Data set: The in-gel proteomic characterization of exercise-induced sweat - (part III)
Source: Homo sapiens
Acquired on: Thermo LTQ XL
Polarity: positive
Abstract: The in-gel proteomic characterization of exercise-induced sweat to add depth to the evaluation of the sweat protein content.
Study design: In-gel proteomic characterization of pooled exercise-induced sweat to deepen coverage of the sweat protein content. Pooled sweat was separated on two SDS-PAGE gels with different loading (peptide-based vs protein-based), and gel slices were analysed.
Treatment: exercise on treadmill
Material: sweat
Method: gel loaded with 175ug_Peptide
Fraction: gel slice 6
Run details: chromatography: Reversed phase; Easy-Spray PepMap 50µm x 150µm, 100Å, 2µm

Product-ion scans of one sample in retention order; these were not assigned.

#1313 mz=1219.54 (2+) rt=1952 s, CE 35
idx	M/Z	Abund [%]
1	731.38	71
2	846.34	40
3	1087.37	42
4	1198.02	43
5	1198.84	100
6	1202.58	30
7	1592.72	52
8	1593.67	34
9	1707.70	73
10	1708.77	63

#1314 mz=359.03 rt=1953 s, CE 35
idx	M/Z	Abund [%]
1	265.00	8
2	314.81	14
3	323.08	5
4	330.36	5
5	331.18	5
6	339.05	6
7	340.38	25
8	341.05	100
9	342.07	9
10	358.73	11

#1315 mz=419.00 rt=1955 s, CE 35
idx	M/Z	Abund [%]
1	325.00	12
2	374.27	7
3	375.14	13
4	377.79	5
5	382.99	10
6	391.12	7
7	399.14	8
8	400.20	40
9	401.00	100
10	402.08	9

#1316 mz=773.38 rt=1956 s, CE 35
idx	M/Z	Abund [%]
1	636.90	16
2	658.61	33
3	712.93	16
4	726.53	18
5	734.94	17
6	736.77	15
7	737.52	16
8	752.99	26
9	754.81	100
10	755.80	41

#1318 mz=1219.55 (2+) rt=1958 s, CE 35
idx	M/Z	Abund [%]
1	731.37	66
2	1087.18	42
3	1096.20	31
4	1198.04	74
5	1198.74	54
6	1202.40	73
7	1592.79	45
8	1593.78	28
9	1707.75	100
10	1708.80	44

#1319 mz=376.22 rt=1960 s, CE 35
idx	M/Z	Abund [%]
1	262.48	18
2	263.10	100
3	280.76	7
4	331.13	32
5	332.12	6
6	334.72	10
7	357.29	12
8	358.10	43
9	358.99	24
10	375.87	6

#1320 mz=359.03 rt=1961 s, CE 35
idx	M/Z	Abund [%]
1	245.16	9
2	312.79	6
3	317.68	5
4	323.10	6
5	327.01	5
6	338.92	7
7	340.32	30
8	341.04	100
9	342.09	13
10	358.87	6

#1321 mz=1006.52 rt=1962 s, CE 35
idx	M/Z	Abund [%]
1	656.39	26
2	820.36	79
3	838.45	39
4	952.58	26
5	953.21	30
6	970.19	20
7	984.94	29
8	985.71	28
9	988.22	100
10	989.30	24

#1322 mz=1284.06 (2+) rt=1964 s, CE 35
idx	M/Z	Abund [%]
1	860.43	58
2	1096.29	29
3	1189.25	21
4	1260.69	31
5	1262.62	59
6	1265.13	54
7	1265.95	23
8	1592.88	48
9	1707.86	100
10	1879.73	22

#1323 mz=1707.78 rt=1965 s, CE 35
idx	M/Z	Abund [%]
1	1416.08	98
2	1602.43	89
3	1646.73	95
4	1663.62	61
5	1664.71	91
6	1682.62	71
7	1685.95	91
8	1688.93	66
9	1689.77	100
10	1690.60	69

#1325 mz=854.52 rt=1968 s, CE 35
idx	M/Z	Abund [%]
1	452.33	8
2	680.37	11
3	681.42	10
4	698.46	8
5	794.62	19
6	819.48	21
7	820.50	18
8	835.41	9
9	836.44	88
10	837.58	100

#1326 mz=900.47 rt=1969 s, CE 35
idx	M/Z	Abund [%]
1	666.23	11
2	667.33	55
3	672.26	16
4	684.32	76
5	764.10	9
6	785.63	12
7	842.17	9
8	865.42	16
9	882.30	100
10	883.54	32

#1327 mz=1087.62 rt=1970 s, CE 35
idx	M/Z	Abund [%]
1	468.26	30
2	521.50	36
3	549.32	46
4	567.52	68
5	620.40	36
6	680.41	38
7	691.40	36
8	891.46	29
9	1068.75	57
10	1069.57	100

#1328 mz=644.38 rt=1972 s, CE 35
idx	M/Z	Abund [%]
1	386.24	12
2	584.36	10
3	607.93	11
4	609.20	11
5	610.46	17
6	623.77	7
7	625.17	7
8	625.77	17
9	626.42	50
10	627.41	100

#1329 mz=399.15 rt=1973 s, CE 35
idx	M/Z	Abund [%]
1	202.97	32
2	213.07	21
3	302.00	13
4	309.98	30
5	328.16	33
6	353.14	55
7	371.12	44
8	380.31	25
9	381.09	100
10	382.00	14

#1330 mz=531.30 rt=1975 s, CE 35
idx	M/Z	Abund [%]
1	437.03	8
2	463.25	9
3	471.27	11
4	480.39	8
5	488.09	9
6	495.07	11
7	496.18	8
8	497.33	18
9	513.18	57
10	514.29	100

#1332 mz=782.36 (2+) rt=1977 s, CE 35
idx	M/Z	Abund [%]
1	514.17	28
2	642.25	24
3	647.38	28
4	667.37	39
5	725.02	25
6	764.22	25
7	922.52	65
8	1050.52	70
9	1179.55	100
10	1250.60	50

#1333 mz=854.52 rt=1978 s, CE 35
idx	M/Z	Abund [%]
1	680.43	18
2	739.83	8
3	794.54	24
4	819.71	16
5	820.59	20
6	823.02	16
7	831.92	12
8	835.94	34
9	836.71	100
10	837.61	91

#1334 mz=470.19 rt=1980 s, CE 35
idx	M/Z	Abund [%]
1	327.40	12
2	328.11	81
3	353.07	23
4	381.26	23
5	424.10	24
6	434.05	12
7	442.22	21
8	451.54	30
9	452.17	100
10	453.20	16

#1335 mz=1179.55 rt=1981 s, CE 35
idx	M/Z	Abund [%]
1	644.34	7
2	757.64	5
3	758.49	5
4	773.28	7
5	886.31	5
6	904.36	6
7	922.45	7
8	1033.41	8
9	1144.53	6
10	1161.52	100

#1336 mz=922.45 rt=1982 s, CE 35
idx	M/Z	Abund [%]
1	579.28	31
2	647.41	42
3	776.27	32
4	793.49	41
5	804.33	33
6	807.59	43
7	887.62	32
8	903.41	78
9	904.31	100
10	905.36	34

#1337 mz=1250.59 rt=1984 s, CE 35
idx	M/Z	Abund [%]
1	647.48	45
2	844.25	50
3	975.38	58
4	1033.57	100
5	1050.55	47
6	1086.78	50
7	1104.52	41
8	1217.74	66
9	1232.10	60
10	1232.85	74

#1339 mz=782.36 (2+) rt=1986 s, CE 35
idx	M/Z	Abund [%]
1	514.23	32
2	642.31	25
3	647.34	26
4	667.40	46
5	725.07	22
6	764.10	33
7	922.47	66
8	1050.51	74
9	1179.59	100
10	1250.61	54

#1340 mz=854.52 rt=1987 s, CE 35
idx	M/Z	Abund [%]
1	531.39	9
2	644.43	7
3	680.37	15
4	681.41	8
5	698.46	8
6	794.52	18
7	819.57	13
8	820.53	18
9	836.57	77
10	837.58	100

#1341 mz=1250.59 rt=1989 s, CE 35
idx	M/Z	Abund [%]
1	629.35	29
2	647.31	27
3	862.25	39
4	922.53	42
5	1033.55	37
6	1086.42	32
7	1104.30	35
8	1231.56	48
9	1232.52	100
10	1233.69	33

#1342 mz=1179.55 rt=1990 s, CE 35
idx	M/Z	Abund [%]
1	387.06	5
2	644.24	7
3	758.56	4
4	773.31	6
5	922.43	6
6	1033.70	6
7	1151.83	5
8	1160.41	12
9	1161.56	100
10	1162.65	6

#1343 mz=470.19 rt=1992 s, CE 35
idx	M/Z	Abund [%]
1	213.10	13
2	258.00	13
3	309.14	20
4	328.06	100
5	337.02	11
6	355.06	12
7	381.12	22
8	424.13	14
9	442.25	21
10	452.16	57

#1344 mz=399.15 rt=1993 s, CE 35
idx	M/Z	Abund [%]
1	213.02	44
2	266.09	9
3	284.08	19
4	302.05	10
5	312.10	8
6	327.33	10
7	328.16	100
8	353.15	17
9	371.09	83
10	381.12	35

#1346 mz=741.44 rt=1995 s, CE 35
idx	M/Z	Abund [%]
1	453.39	6
2	514.34	5
3	567.26	10
4	585.46	5
5	664.43	10
6	681.40	16
7	706.48	9
8	707.44	18
9	723.48	29
10	724.46	100

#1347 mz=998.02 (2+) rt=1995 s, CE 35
idx	M/Z	Abund [%]
1	741.46	100
2	742.56	20
3	792.14	16
4	854.58	30
5	953.58	13
6	980.81	31
7	1024.56	16
8	1095.69	34
9	1210.83	13
10	1422.85	19

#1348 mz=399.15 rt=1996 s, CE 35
idx	M/Z	Abund [%]
1	169.12	5
2	213.02	41
3	266.10	8
4	284.06	17
5	302.22	8
6	312.03	8
7	328.07	100
8	353.17	15
9	371.08	78
10	381.11	33

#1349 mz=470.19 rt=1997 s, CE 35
idx	M/Z	Abund [%]
1	213.08	14
2	258.03	12
3	309.15	21
4	328.10	100
5	337.13	10
6	355.07	13
7	381.15	19
8	424.17	15
9	442.19	22
10	452.16	59

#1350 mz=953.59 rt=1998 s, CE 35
idx	M/Z	Abund [%]
1	567.26	9
2	664.55	10
3	681.32	24
4	707.50	16
5	724.48	35
6	741.47	19
7	779.45	7
8	919.68	10
9	935.62	27
10	936.58	100

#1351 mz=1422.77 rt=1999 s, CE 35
idx	M/Z	Abund [%]
1	724.51	5
2	741.49	6
3	1078.78	12
4	1095.74	100
5	1193.80	13
6	1210.69	80
7	1387.83	7
8	1388.86	6
9	1404.73	26
10	1405.72	42

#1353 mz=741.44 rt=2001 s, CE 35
idx	M/Z	Abund [%]
1	453.41	8
2	514.31	7
3	531.36	6
4	567.42	9
5	664.53	9
6	681.43	17
7	706.58	10
8	707.50	20
9	723.59	42
10	724.46	100

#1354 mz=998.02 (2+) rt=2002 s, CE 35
idx	M/Z	Abund [%]
1	741.51	100
2	742.51	20
3	792.21	16
4	854.61	27
5	953.60	14
6	980.91	28
7	1024.53	16
8	1095.67	34
9	1210.75	14
10	1422.82	20

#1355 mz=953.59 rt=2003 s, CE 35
idx	M/Z	Abund [%]
1	567.32	12
2	664.45	12
3	681.39	22
4	707.46	18
5	724.45	44
6	741.44	23
7	918.74	6
8	919.74	14
9	935.82	29
10	936.63	100

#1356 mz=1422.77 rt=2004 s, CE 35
idx	M/Z	Abund [%]
1	724.37	7
2	741.50	6
3	1078.77	11
4	1095.68	100
5	1193.78	12
6	1210.72	80
7	1387.82	7
8	1388.82	6
9	1404.78	27
10	1405.78	43

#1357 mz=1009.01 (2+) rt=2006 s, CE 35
idx	M/Z	Abund [%]
1	789.37	17
2	807.42	21
3	904.44	32
4	922.41	37
5	944.47	13
6	991.44	100
7	992.23	27
8	1095.71	54
9	1096.74	14
10	1210.76	28

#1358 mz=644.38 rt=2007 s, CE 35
idx	M/Z	Abund [%]
1	356.29	5
2	369.34	6
3	386.27	12
4	567.46	7
5	584.30	11
6	593.43	5
7	609.41	7
8	610.47	20
9	626.49	28
10	627.41	100

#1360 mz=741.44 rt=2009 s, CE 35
idx	M/Z	Abund [%]
1	453.41	8
2	471.36	7
3	531.38	6
4	567.44	10
5	664.49	9
6	681.43	17
7	706.65	12
8	707.51	19
9	723.69	46
10	724.52	100

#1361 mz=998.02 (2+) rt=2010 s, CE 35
idx	M/Z	Abund [%]
1	741.50	100
2	792.03	13
3	854.61	27
4	953.53	15
5	980.59	32
6	1024.47	19
7	1095.68	31
8	1123.33	13
9	1210.74	17
10	1422.79	24

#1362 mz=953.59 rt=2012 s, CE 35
idx	M/Z	Abund [%]
1	567.39	11
2	585.46	7
3	664.46	11
4	681.40	23
5	707.43	19
6	724.43	45
7	741.50	24
8	919.65	14
9	935.77	35
10	936.68	100

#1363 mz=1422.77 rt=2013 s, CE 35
idx	M/Z	Abund [%]
1	724.54	5
2	741.44	6
3	1078.70	11
4	1095.72	100
5	1193.71	14
6	1210.76	81
7	1387.83	7
8	1388.77	6
9	1404.79	29
10	1405.87	44

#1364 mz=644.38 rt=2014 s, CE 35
idx	M/Z	Abund [%]
1	356.21	5
2	369.19	6
3	386.17	13
4	567.46	6
5	584.35	12
6	593.44	6
7	609.53	8
8	610.38	19
9	626.62	30
10	627.49	100

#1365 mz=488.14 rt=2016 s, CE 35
idx	M/Z	Abund [%]
1	241.04	7
2	258.11	6
3	310.10	10
4	328.27	5
5	355.09	15
6	356.08	15
7	373.17	11
8	425.08	10
9	470.21	100
10	471.19	18

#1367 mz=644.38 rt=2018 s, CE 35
idx	M/Z	Abund [%]
1	369.14	7
2	386.25	11
3	567.43	7
4	584.34	11
5	593.43	7
6	609.58	9
7	610.40	19
8	625.87	7
9	626.78	29
10	627.53	100

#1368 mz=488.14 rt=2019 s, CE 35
idx	M/Z	Abund [%]
1	241.09	8
2	310.12	11
3	328.12	7
4	355.10	17
5	356.08	15
6	373.14	12
7	425.08	11
8	469.57	11
9	470.18	100
10	471.20	19

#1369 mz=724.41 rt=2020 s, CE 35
idx	M/Z	Abund [%]
1	567.37	10
2	663.54	11
3	664.47	23
4	680.81	11
5	681.45	97
6	689.50	11
7	690.52	18
8	705.73	10
9	706.68	65
10	707.50	100

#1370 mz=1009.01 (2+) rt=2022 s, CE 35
idx	M/Z	Abund [%]
1	789.39	19
2	807.42	23
3	904.45	34
4	922.41	40
5	944.81	19
6	991.46	100
7	992.23	36
8	1095.73	55
9	1096.79	19
10	1210.82	28

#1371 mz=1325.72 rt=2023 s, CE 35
idx	M/Z	Abund [%]
1	724.43	5
2	1078.72	9
3	1095.75	100
4	1193.77	8
5	1210.73	60
6	1290.85	6
7	1291.80	3
8	1307.17	3
9	1307.83	16
10	1308.78	37

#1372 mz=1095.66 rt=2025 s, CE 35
idx	M/Z	Abund [%]
1	567.31	9
2	681.52	13
3	707.52	13
4	724.41	25
5	741.56	15
6	1035.62	8
7	1061.64	17
8	1076.96	9
9	1077.82	36
10	1078.72	100

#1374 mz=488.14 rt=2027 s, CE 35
idx	M/Z	Abund [%]
1	241.10	6
2	258.12	6
3	310.00	9
4	328.16	6
5	355.15	14
6	356.18	13
7	373.09	9
8	425.04	10
9	470.12	100
10	471.14	16

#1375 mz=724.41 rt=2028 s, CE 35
idx	M/Z	Abund [%]
1	497.35	8
2	567.32	8
3	663.47	9
4	664.44	20
5	681.40	99
6	689.41	8
7	690.41	16
8	705.78	10
9	706.58	52
10	707.45	100

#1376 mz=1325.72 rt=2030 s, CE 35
idx	M/Z	Abund [%]
1	724.48	4
2	741.51	5
3	1078.65	10
4	1095.71	100
5	1193.69	9
6	1210.79	65
7	1290.64	6
8	1291.67	5
9	1307.73	19
10	1308.84	39

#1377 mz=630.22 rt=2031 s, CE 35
idx	M/Z	Abund [%]
1	373.12	15
2	418.13	12
3	470.11	12
4	488.30	23
5	541.28	56
6	584.18	16
7	602.14	14
8	611.54	23
9	612.26	100
10	613.24	17

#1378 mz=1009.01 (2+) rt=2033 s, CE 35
idx	M/Z	Abund [%]
1	789.37	24
2	807.48	24
3	904.41	41
4	922.47	36
5	944.73	18
6	990.46	21
7	991.06	49
8	991.69	100
9	1095.66	70
10	1210.74	37

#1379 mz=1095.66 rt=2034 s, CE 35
idx	M/Z	Abund [%]
1	681.41	14
2	707.57	11
3	724.39	22
4	741.58	13
5	921.52	10
6	1035.64	10
7	1061.64	11
8	1076.84	13
9	1077.78	34
10	1078.67	100

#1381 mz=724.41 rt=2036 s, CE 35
idx	M/Z	Abund [%]
1	567.36	7
2	663.62	11
3	664.51	17
4	679.49	7
5	681.37	100
6	689.46	9
7	690.41	16
8	705.90	16
9	706.66	41
10	707.45	95

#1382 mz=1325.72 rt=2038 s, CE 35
idx	M/Z	Abund [%]
1	724.47	5
2	741.52	4
3	1078.73	9
4	1095.66	100
5	1193.79	9
6	1210.77	61
7	1290.80	5
8	1291.72	3
9	1307.80	24
10	1308.75	37

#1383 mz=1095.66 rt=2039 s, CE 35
idx	M/Z	Abund [%]
1	567.43	7
2	664.44	8
3	681.60	10
4	707.53	12
5	724.41	24
6	741.48	16
7	1060.83	8
8	1061.70	10
9	1077.44	37
10	1078.66	100

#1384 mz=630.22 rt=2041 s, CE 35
idx	M/Z	Abund [%]
1	373.11	17
2	418.09	14
3	469.18	14
4	488.16	22
5	541.18	61
6	584.06	17
7	602.31	13
8	611.61	30
9	612.26	100
10	613.22	12

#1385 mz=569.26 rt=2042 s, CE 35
idx	M/Z	Abund [%]
1	328.10	73
2	357.09	16
3	399.05	12
4	452.18	21
5	470.13	41
6	480.20	51
7	523.27	20
8	541.31	49
9	550.49	18
10	551.24	100

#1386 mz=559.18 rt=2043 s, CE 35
idx	M/Z	Abund [%]
1	328.11	48
2	347.11	18
3	355.17	22
4	416.22	17
5	468.14	23
6	470.07	22
7	531.17	29
8	540.66	28
9	541.26	100
10	542.16	29

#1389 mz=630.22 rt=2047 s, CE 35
idx	M/Z	Abund [%]
1	303.01	10
2	373.13	11
3	418.13	11
4	469.09	10
5	470.23	8
6	488.25	15
7	541.13	51
8	584.22	13
9	612.15	100
10	613.30	9

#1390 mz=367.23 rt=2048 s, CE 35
idx	M/Z	Abund [%]
1	143.09	86
2	225.21	9
3	254.02	7
4	282.22	13
5	321.20	8
6	322.21	8
7	339.16	18
8	348.38	15
9	349.13	100
10	350.02	10

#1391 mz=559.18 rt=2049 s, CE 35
idx	M/Z	Abund [%]
1	328.08	37
2	347.12	17
3	355.09	17
4	416.17	13
5	468.13	15
6	470.21	13
7	513.09	10
8	531.18	24
9	541.12	100
10	542.17	20

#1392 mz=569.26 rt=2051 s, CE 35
idx	M/Z	Abund [%]
1	328.12	80
2	357.09	20
3	452.18	28
4	462.23	13
5	470.24	52
6	480.11	64
7	523.19	22
8	541.33	57
9	550.62	42
10	551.26	100

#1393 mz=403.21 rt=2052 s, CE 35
idx	M/Z	Abund [%]
1	175.17	18
2	351.10	5
3	352.15	9
4	367.31	7
5	368.20	19
6	369.21	16
7	384.29	5
8	385.10	29
9	386.17	100
10	387.09	5

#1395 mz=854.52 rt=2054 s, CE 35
idx	M/Z	Abund [%]
1	531.41	9
2	680.41	17
3	681.46	11
4	697.80	8
5	794.63	17
6	819.52	16
7	820.51	21
8	835.91	11
9	836.70	85
10	837.61	100

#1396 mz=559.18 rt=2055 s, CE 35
idx	M/Z	Abund [%]
1	328.09	34
2	347.18	14
3	355.08	14
4	373.07	9
5	416.26	12
6	468.16	13
7	470.10	17
8	531.25	20
9	541.14	100
10	542.17	19

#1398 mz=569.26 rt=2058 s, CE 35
idx	M/Z	Abund [%]
1	328.09	69
2	357.04	15
3	436.07	11
4	452.14	21
5	470.15	36
6	480.12	45
7	523.24	15
8	541.34	39
9	550.68	28
10	551.35	100

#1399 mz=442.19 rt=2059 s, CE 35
idx	M/Z	Abund [%]
1	239.11	9
2	328.12	20
3	354.17	32
4	371.16	11
5	379.24	12
6	397.07	12
7	399.11	86
8	423.47	11
9	424.31	30
10	425.15	100

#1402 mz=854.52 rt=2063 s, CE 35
idx	M/Z	Abund [%]
1	548.39	7
2	680.41	14
3	681.51	8
4	698.62	8
5	777.51	7
6	794.51	18
7	819.76	14
8	820.59	16
9	836.52	75
10	837.54	100

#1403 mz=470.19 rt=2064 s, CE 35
idx	M/Z	Abund [%]
1	213.09	14
2	258.06	13
3	309.04	20
4	328.12	100
5	336.94	11
6	355.09	13
7	381.04	22
8	424.25	12
9	442.26	23
10	452.12	71

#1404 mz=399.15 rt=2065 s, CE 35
idx	M/Z	Abund [%]
1	213.05	45
2	284.10	19
3	301.86	13
4	312.16	9
5	327.38	14
6	328.12	100
7	353.13	19
8	371.11	97
9	380.37	10
10	381.13	46

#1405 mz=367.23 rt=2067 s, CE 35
idx	M/Z	Abund [%]
1	138.04	7
2	143.03	70
3	254.10	8
4	282.25	14
5	296.18	7
6	323.01	10
7	339.12	16
8	348.53	22
9	349.17	100
10	350.11	15

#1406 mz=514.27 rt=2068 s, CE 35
idx	M/Z	Abund [%]
1	386.15	7
2	454.22	6
3	463.21	15
4	470.16	7
5	471.21	27
6	479.37	14
7	480.26	19
8	495.42	8
9	496.23	25
10	497.30	100

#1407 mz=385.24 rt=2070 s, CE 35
idx	M/Z	Abund [%]
1	143.17	12
2	243.09	15
3	252.11	7
4	300.03	28
5	311.12	20
6	341.07	7
7	349.16	7
8	366.56	25
9	367.23	100
10	368.24	16

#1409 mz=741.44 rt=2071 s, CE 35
idx	M/Z	Abund [%]
1	453.31	6
2	514.24	6
3	531.39	6
4	567.33	9
5	664.46	9
6	681.42	15
7	706.54	11
8	707.46	16
9	723.48	31
10	724.49	100

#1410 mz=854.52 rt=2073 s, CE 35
idx	M/Z	Abund [%]
1	452.38	6
2	531.34	7
3	680.52	11
4	681.45	8
5	698.49	9
6	794.47	19
7	819.56	15
8	820.50	19
9	836.51	79
10	837.51	100

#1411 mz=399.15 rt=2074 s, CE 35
idx	M/Z	Abund [%]
1	213.06	41
2	266.03	6
3	284.12	13
4	302.15	9
5	312.12	7
6	328.08	100
7	353.12	18
8	371.12	92
9	380.46	11
10	381.16	44

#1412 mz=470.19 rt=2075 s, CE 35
idx	M/Z	Abund [%]
1	213.16	13
2	258.05	12
3	309.10	20
4	328.02	100
5	337.10	9
6	355.15	10
7	381.07	21
8	424.12	14
9	442.35	21
10	452.16	61

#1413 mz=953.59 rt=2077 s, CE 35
idx	M/Z	Abund [%]
1	567.53	12
2	664.50	14
3	681.42	24
4	707.41	20
5	724.55	43
6	741.46	25
7	919.62	17
8	935.05	12
9	935.95	40
10	936.69	100

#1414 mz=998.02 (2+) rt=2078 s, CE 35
idx	M/Z	Abund [%]
1	741.45	100
2	742.47	24
3	792.23	19
4	854.57	29
5	953.56	17
6	980.48	34
7	1024.61	16
8	1095.81	33
9	1210.80	15
10	1422.81	19

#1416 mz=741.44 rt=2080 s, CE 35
idx	M/Z	Abund [%]
1	453.39	7
2	471.19	6
3	514.27	6
4	567.38	9
5	664.47	8
6	681.41	17
7	706.55	12
8	707.47	16
9	723.45	30
10	724.47	100

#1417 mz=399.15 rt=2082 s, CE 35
idx	M/Z	Abund [%]
1	213.06	42
2	284.09	15
3	302.07	11
4	312.28	6
5	328.07	100
6	353.12	17
7	355.10	8
8	371.14	88
9	380.30	10
10	381.12	58

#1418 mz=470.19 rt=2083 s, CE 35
idx	M/Z	Abund [%]
1	213.09	14
2	258.09	9
3	309.21	22
4	328.09	100
5	337.12	13
6	355.11	12
7	381.13	21
8	424.17	16
9	442.23	22
10	452.05	77

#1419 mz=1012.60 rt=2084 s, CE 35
idx	M/Z	Abund [%]
1	550.23	30
2	560.36	28
3	649.43	37
4	666.40	81
5	762.47	26
6	779.52	35
7	866.52	19
8	993.90	100
9	994.80	93
10	995.72	21

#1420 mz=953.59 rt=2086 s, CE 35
idx	M/Z	Abund [%]
1	567.48	12
2	664.55	11
3	681.41	19
4	707.41	18
5	723.93	7
6	724.56	35
7	741.45	20
8	919.68	11
9	935.46	33
10	936.61	100

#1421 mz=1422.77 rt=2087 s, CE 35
idx	M/Z	Abund [%]
1	1078.68	10
2	1095.68	100
3	1193.54	20
4	1210.70	77
5	1308.62	8
6	1387.67	9
7	1393.68	8
8	1403.65	25
9	1404.72	66
10	1405.86	49

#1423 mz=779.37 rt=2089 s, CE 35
idx	M/Z	Abund [%]
1	480.28	25
2	534.30	14
3	551.30	34
4	664.35	37
5	666.40	35
6	734.38	17
7	744.42	20
8	751.37	37
9	761.39	75
10	762.40	100

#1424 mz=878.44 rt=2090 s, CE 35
idx	M/Z	Abund [%]
1	551.33	12
2	664.39	11
3	761.47	15
4	765.45	49
5	779.37	13
6	833.54	16
7	843.46	17
8	850.45	62
9	860.48	83
10	861.44	100

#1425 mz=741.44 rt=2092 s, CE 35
idx	M/Z	Abund [%]
1	453.41	7
2	471.16	8
3	531.35	6
4	567.43	9
5	664.43	10
6	681.41	18
7	706.49	10
8	707.43	21
9	723.71	46
10	724.53	100

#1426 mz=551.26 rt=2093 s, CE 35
idx	M/Z	Abund [%]
1	252.05	24
2	347.19	11
3	363.24	8
4	437.23	9
5	438.19	12
6	506.24	11
7	516.30	16
8	523.30	32
9	533.38	48
10	534.28	100

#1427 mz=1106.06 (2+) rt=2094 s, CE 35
idx	M/Z	Abund [%]
1	878.52	66
2	956.71	52
3	991.57	55
4	1088.79	73
5	1091.54	100
6	1220.64	72
7	1333.64	99
8	1432.80	60
9	1547.71	91
10	1548.74	65

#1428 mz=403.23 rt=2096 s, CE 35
idx	M/Z	Abund [%]
1	147.12	5
2	175.13	5
3	186.06	13
4	218.19	12
5	257.14	16
6	368.21	15
7	384.18	8
8	385.12	25
9	386.19	100
10	387.06	5

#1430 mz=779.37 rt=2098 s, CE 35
idx	M/Z	Abund [%]
1	480.32	24
2	534.31	13
3	551.28	33
4	664.41	41
5	666.40	40
6	734.51	14
7	744.40	20
8	751.39	39
9	761.39	72
10	762.38	100

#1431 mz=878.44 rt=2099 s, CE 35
idx	M/Z	Abund [%]
1	551.34	12
2	761.40	17
3	765.48	53
4	779.35	14
5	833.44	18
6	843.47	17
7	850.44	65
8	859.91	11
9	860.57	80
10	861.47	100

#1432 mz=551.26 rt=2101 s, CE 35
idx	M/Z	Abund [%]
1	252.07	25
2	347.21	8
3	363.15	8
4	437.31	10
5	438.24	13
6	506.30	13
7	516.22	16
8	523.37	26
9	533.39	45
10	534.29	100

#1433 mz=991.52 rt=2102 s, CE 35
idx	M/Z	Abund [%]
1	860.51	22
2	861.47	13
3	877.89	18
4	878.52	85
5	892.45	24
6	946.55	18
7	956.53	17
8	963.54	72
9	973.55	82
10	974.50	100

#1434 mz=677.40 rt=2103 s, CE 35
idx	M/Z	Abund [%]
1	232.14	39
2	257.23	35
3	303.24	34
4	375.08	51
5	404.26	32
6	417.33	100
7	446.17	49
8	642.42	63
9	659.28	75
10	660.44	83

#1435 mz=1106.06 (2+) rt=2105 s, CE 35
idx	M/Z	Abund [%]
1	878.48	34
2	991.53	28
3	1088.71	100
4	1089.73	34
5	1091.62	50
6	1220.68	35
7	1333.69	50
8	1432.72	30
9	1547.80	38
10	1548.82	36

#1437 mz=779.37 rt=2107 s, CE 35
idx	M/Z	Abund [%]
1	480.25	25
2	534.32	14
3	551.25	33
4	664.36	38
5	666.40	39
6	734.49	13
7	744.39	19
8	751.40	40
9	761.50	65
10	762.44	100

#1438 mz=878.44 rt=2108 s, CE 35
idx	M/Z	Abund [%]
1	551.34	13
2	664.36	13
3	761.40	16
4	765.34	61
5	779.42	16
6	833.50	14
7	843.44	18
8	850.47	65
9	860.61	100
10	861.51	99

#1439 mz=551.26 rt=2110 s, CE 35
idx	M/Z	Abund [%]
1	252.11	25
2	347.23	9
3	437.23	8
4	438.19	14
5	506.23	12
6	516.25	14
7	523.30	33
8	532.71	13
9	533.44	49
10	534.27	100

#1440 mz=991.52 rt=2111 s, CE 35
idx	M/Z	Abund [%]
1	860.46	23
2	877.88	17
3	878.52	77
4	892.62	19
5	946.55	16
6	956.46	14
7	963.55	67
8	972.73	15
9	973.53	91
10	974.53	100

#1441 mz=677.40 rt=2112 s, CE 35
idx	M/Z	Abund [%]
1	256.96	32
2	375.20	37
3	400.19	33
4	404.03	29
5	417.26	80
6	446.21	36
7	472.18	31
8	642.36	41
9	659.20	100
10	660.48	93

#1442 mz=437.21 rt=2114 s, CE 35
idx	M/Z	Abund [%]
1	221.15	14
2	249.01	72
3	251.19	12
4	267.11	64
5	324.15	27
6	352.14	13
7	392.40	9
8	409.21	100
9	418.41	10
10	419.24	94

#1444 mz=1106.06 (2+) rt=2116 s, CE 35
idx	M/Z	Abund [%]
1	878.45	43
2	991.57	36
3	1087.63	42
4	1088.68	100
5	1091.63	52
6	1220.55	29
7	1333.65	55
8	1432.76	38
9	1547.74	56
10	1548.79	52

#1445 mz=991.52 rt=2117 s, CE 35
idx	M/Z	Abund [%]
1	664.44	12
2	860.61	17
3	878.40	93
4	892.50	16
5	946.57	19
6	956.66	11
7	963.49	60
8	972.66	11
9	973.49	100
10	974.48	83

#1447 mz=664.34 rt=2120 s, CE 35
idx	M/Z	Abund [%]
1	403.42	22
2	404.23	19
3	472.07	15
4	517.26	19
5	551.28	28
6	629.31	20
7	636.43	37
8	645.86	49
9	646.61	76
10	647.43	100

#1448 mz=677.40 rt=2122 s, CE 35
idx	M/Z	Abund [%]
1	257.00	44
2	375.11	52
3	400.18	40
4	404.09	47
5	417.25	97
6	446.12	56
7	642.53	48
8	658.87	100
9	659.50	98
10	660.42	89

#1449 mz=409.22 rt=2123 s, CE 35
idx	M/Z	Abund [%]
1	178.08	100
2	205.98	47
3	221.04	14
4	235.19	9
5	239.11	11
6	263.19	58
7	365.24	15
8	390.28	20
9	391.13	71
10	392.22	90

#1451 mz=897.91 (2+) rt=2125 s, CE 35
idx	M/Z	Abund [%]
1	447.28	22
2	633.45	13
3	690.42	38
4	777.47	100
5	778.47	24
6	880.17	38
7	1000.40	39
8	1001.45	13
9	1018.40	16
10	1330.62	12

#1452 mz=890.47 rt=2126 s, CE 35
idx	M/Z	Abund [%]
1	447.29	29
2	633.42	24
3	690.47	47
4	777.42	36
5	778.51	13
6	854.39	23
7	855.50	21
8	871.78	39
9	872.57	100
10	873.53	62

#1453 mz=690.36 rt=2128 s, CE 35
idx	M/Z	Abund [%]
1	276.12	8
2	447.25	21
3	595.86	8
4	628.33	10
5	629.41	9
6	646.50	12
7	654.14	14
8	655.45	32
9	672.27	100
10	673.48	37

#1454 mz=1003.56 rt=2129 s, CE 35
idx	M/Z	Abund [%]
1	447.22	15
2	633.39	16
3	690.52	33
4	777.46	74
5	967.32	11
6	968.13	10
7	968.79	14
8	984.75	41
9	985.64	100
10	986.59	53
